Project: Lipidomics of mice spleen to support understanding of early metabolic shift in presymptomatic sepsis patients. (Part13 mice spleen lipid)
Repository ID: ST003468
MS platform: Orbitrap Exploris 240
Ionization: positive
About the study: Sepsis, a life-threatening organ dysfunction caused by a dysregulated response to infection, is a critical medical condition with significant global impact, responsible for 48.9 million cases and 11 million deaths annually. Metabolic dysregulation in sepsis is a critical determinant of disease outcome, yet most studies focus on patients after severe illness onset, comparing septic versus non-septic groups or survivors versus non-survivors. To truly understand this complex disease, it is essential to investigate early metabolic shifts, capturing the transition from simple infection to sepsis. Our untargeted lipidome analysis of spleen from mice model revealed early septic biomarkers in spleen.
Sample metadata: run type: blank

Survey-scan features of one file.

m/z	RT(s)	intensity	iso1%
1060.235	456	1.8e5	-
835.621	456	1.7e5	-
869.241	456	1.4e5	60
714.250	457	2.1e5	57
558.421	457	1.5e5	-
628.194	458	5.1e5	-
911.221	458	2.0e5	-
1061.235	458	2.0e5	-
736.540	458	1.5e5	-
786.184	460	2.8e5	-
556.442	460	2.1e5	-
758.222	460	5.9e5	66
791.249	460	5.2e5	-
792.246	460	4.3e5	41
986.218	460	3.1e5	81
579.105	460	2.1e5	47
783.224	460	1.5e5	-
808.261	461	1.7e6	-
832.295	461	8.2e5	79
802.248	461	6.7e5	-
726.165	461	3.0e5	55
758.570	461	2.1e5	-
283.175	461	2.0e5	-
777.139	461	2.0e5	-
778.138	461	1.8e5	-
1043.277	461	1.7e5	-
862.287	462	4.8e5	72
725.165	462	3.9e5	-
989.216	462	1.5e5	-
790.248	462	6.4e5	-
711.203	462	4.7e5	60
686.183	462	4.4e5	70
794.247	462	2.6e5	-
823.277	462	2.3e5	-
803.248	463	6.4e5	-
552.499	463	5.3e5	-
985.236	463	1.5e5	-
809.260	464	7.5e5	28
668.177	464	1.9e5	-
667.177	465	2.7e5	-
625.588	466	2.7e5	60
553.502	466	2.2e5	-
574.481	467	2.2e5	-
803.590	468	1.4e5	-
1000.269	470	1.7e5	101
689.218	470	3.6e5	-
707.230	470	2.3e5	-
686.219	471	1.5e6	69
714.251	471	3.0e5	-
705.190	471	1.8e5	-
716.250	471	1.7e5	49
426.342	471	1.4e5	-
721.163	472	8.2e5	55
741.261	472	1.5e5	-
359.029	472	1.5e5	-
446.120	472	3.4e5	-
379.014	472	3.3e5	-
715.250	472	2.2e5	-
519.139	472	1.8e5	40
593.158	473	8.7e5	57
742.284	473	5.0e5	76
727.246	473	2.8e5	-
817.193	473	1.9e5	76
880.261	474	7.4e5	81
908.293	474	5.7e5	79
894.278	474	3.6e5	-
895.279	474	3.6e5	76
873.159	474	3.0e5	-
874.161	474	2.7e5	85
968.261	474	1.4e5	93
852.230	474	1.8e6	80
912.197	474	5.6e5	92
566.457	474	2.3e5	35
940.229	474	2.1e5	-
857.185	475	3.1e5	85
941.231	477	1.8e5	79
720.532	479	1.5e5	-
640.588	479	1.9e5	-
1064.214	479	1.9e5	-
762.200	480	6.3e5	-
760.201	481	1.3e6	-
761.200	482	1.1e6	-
910.247	483	6.1e5	-
818.212	483	1.5e6	-
1220.198	483	1.2e6	-
1165.136	483	9.0e5	-
341.018	483	6.6e5	-
939.287	484	1.7e6	-
429.089	484	1.5e6	45
231.570	484	9.7e5	-
231.314	484	8.2e5	-
231.071	485	1.5e6	-
879.284	485	1.4e6	-
654.125	485	1.2e6	-
940.286	485	2.0e6	45
308.026	485	1.2e6	-
227.449	485	1.1e6	-
909.246	485	9.8e5	-
892.295	485	8.9e5	-
519.139	485	6.2e5	-
285.010	486	2.1e6	-
225.043	486	1.3e6	-
223.064	486	7.2e5	-
231.564	486	6.7e5	-
231.820	486	6.2e5	-
878.282	487	2.1e6	-
445.120	487	1.5e6	36
231.321	487	1.1e6	-
950.284	487	9.3e5	-
231.063	487	9.0e5	-
762.200	487	7.5e5	-
925.114	487	1.9e6	83
655.123	487	1.4e6	-
907.315	487	1.4e6	-
906.314	487	1.3e6	-
911.241	487	6.8e5	-
834.225	488	2.0e6	79
653.125	488	2.0e6	-
747.171	488	7.8e5	-
269.978	488	6.0e5	-
432.280	490	3.5e5	-
867.246	492	4.4e5	-
704.213	492	3.6e5	-
922.306	492	2.9e5	73
819.192	492	2.2e6	44
756.623	492	1.3e6	21
776.600	492	6.2e5	-
858.226	492	3.9e5	-
224.128	493	9.8e5	-
745.151	493	6.8e5	62
368.425	493	3.1e5	-
596.223	493	2.5e5	-
258.098	493	1.8e5	-
791.569	494	2.4e5	-
775.595	494	1.3e6	-
866.246	494	5.8e5	-
868.243	494	3.6e5	-
748.151	494	2.3e5	-
912.586	494	1.6e5	-
543.340	494	1.5e5	-
857.229	495	1.1e6	-
763.197	495	2.0e5	-
879.242	496	5.0e5	-
878.242	496	4.2e5	-
1166.136	496	1.3e6	71
1164.137	496	1.1e6	99
1221.200	496	6.5e5	88
1220.199	496	5.1e5	-
214.918	496	2.9e5	-
821.277	496	2.7e5	-
671.242	497	1.9e5	-
1192.167	498	2.8e5	102
781.187	498	4.7e5	-
986.220	498	3.1e5	87
804.265	499	1.9e6	76
799.160	499	3.4e5	50
722.273	499	2.0e5	55
1133.203	499	1.6e5	78
741.195	500	1.9e6	-
742.196	500	1.4e6	72
1104.170	500	8.2e5	111
1160.233	500	2.4e5	107
522.204	500	1.4e5	33
818.279	500	8.8e5	69
797.162	500	5.1e5	-
798.162	500	4.1e5	-
783.187	500	2.7e5	52
910.218	502	1.5e6	83
782.188	502	3.4e5	-
832.295	502	2.1e5	81
968.267	503	1.9e5	74
967.281	503	1.9e5	-
966.280	503	1.8e5	-
985.236	503	1.8e5	-
914.208	504	3.9e5	51
728.266	504	1.9e5	-
984.236	504	1.7e5	-
729.268	504	1.5e5	-
704.231	504	2.7e5	28
940.230	504	1.5e5	93
836.198	508	3.9e5	72
864.231	508	2.1e5	80
704.212	511	1.8e5	-
702.213	512	2.9e5	-
703.214	513	2.3e5	-
852.251	515	4.2e5	-
1045.205	515	2.8e5	92
1044.205	515	2.6e5	-
982.185	523	1.4e6	-
997.201	523	6.3e5	89
983.186	524	1.4e6	87
1010.216	524	1.2e6	88
996.201	524	6.1e5	-
975.083	524	3.2e5	81
880.261	524	2.8e5	84
728.266	524	2.0e5	-
938.247	524	1.9e5	-
961.102	524	1.5e5	-
875.182	525	5.8e5	81
940.247	525	1.9e5	58
